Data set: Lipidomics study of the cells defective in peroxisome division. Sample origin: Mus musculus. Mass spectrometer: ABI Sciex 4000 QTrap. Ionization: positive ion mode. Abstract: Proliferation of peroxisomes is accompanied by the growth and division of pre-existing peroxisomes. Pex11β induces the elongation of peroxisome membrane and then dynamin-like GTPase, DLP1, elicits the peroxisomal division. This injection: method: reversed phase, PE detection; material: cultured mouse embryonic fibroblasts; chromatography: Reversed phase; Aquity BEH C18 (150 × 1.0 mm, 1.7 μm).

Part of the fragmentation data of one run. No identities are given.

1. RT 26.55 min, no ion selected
strong (>30%): 438.70 682.20 846.50 883.20

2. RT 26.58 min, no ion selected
strong (>30%): 451.40

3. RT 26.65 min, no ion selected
strong (>30%): 408.80 423.90 453.40 453.80 454.50 467.70 532.10 552.60 589.30 690.90 726.60 755.10 766.80 767.50 783.75 797.50 800.70 817.20

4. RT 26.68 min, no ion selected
strong (>30%): 585.80 741.20 794.50 989.00

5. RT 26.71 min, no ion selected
strong (>30%): 451.90 595.50

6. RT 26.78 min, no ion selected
strong (>30%): 453.95 454.40 509.70 514.30 517.10 541.10 751.70 755.50 784.00 910.90

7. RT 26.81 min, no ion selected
strong (>30%): 438.70 784.90 828.80

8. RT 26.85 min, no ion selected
strong (>30%): 434.30 435.35 436.00 451.60 452.50 464.20 508.20 673.00

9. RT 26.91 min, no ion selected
strong (>30%): 439.90 453.30 453.90 454.60 480.70 514.50 558.50 728.40 838.30 939.80 1131.00

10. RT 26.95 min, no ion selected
strong (>30%): 409.40 429.00 498.20 828.30 958.00

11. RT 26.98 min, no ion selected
strong (>30%): 434.20 434.68 435.30

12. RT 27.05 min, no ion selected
strong (>30%): 453.70 454.10 454.30 513.50 514.10 533.30
